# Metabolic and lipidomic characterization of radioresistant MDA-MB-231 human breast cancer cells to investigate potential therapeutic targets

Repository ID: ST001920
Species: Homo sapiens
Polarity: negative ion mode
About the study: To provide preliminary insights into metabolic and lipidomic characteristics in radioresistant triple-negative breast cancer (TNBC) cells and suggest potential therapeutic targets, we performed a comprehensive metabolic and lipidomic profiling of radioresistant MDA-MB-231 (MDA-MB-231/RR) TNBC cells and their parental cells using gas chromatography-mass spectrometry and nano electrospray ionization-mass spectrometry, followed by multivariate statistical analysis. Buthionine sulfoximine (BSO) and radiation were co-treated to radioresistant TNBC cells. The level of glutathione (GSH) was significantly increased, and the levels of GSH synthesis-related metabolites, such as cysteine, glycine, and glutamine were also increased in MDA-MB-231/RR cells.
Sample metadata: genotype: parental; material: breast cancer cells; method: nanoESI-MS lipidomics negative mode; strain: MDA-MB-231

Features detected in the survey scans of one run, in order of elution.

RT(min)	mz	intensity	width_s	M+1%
0.15	594.7	6.2e3	2	-
0.15	834.5	3.6e3	8	-
0.15	809.8	3.4e3	4	-
0.15	818.0	3.2e3	5	-
0.15	722.5	3.2e3	5	-
0.15	750.6	2.7e3	5	53
0.15	1068.1	2.6e3	4	-
0.15	886.6	5.7e3	6	-
0.15	590.1	4.4e3	3	-
0.15	591.1	3.7e3	10	-
0.15	775.7	3.4e3	4	-
0.16	509.3	4.9e3	2	-
0.16	510.5	3.3e3	7	-
0.16	580.2	4.1e3	4	-
0.16	590.1	3.5e3	5	-
0.16	600.2	3.5e3	2	-
0.16	791.4	2.8e3	12	-
0.16	746.5	2.7e3	11	-
0.16	1036.6	2.3e3	12	-
0.16	887.6	5.9e3	3	-
0.16	617.1	3.6e3	6	-
0.16	806.3	3.0e3	9	-
0.16	1041.8	3.0e3	5	-
0.16	576.8	2.7e3	4	-
0.16	1063.5	2.7e3	7	-
0.16	830.9	2.3e3	3	-
0.16	612.0	5.2e3	11	-
0.16	805.3	2.9e3	4	-
0.16	1013.4	2.6e3	2	-
0.16	648.0	2.6e3	3	-
0.17	1067.3	3.0e3	10	-
0.17	579.8	2.9e3	2	-
0.17	1041.5	2.7e3	11	-
0.17	890.6	2.4e3	3	-
0.17	804.4	2.4e3	5	-
0.17	789.4	5.9e3	14	68
0.17	785.2	5.6e3	1	-
0.17	511.4	4.0e3	1	-
0.17	886.3	3.8e3	2	-
0.17	595.8	3.7e3	1	-
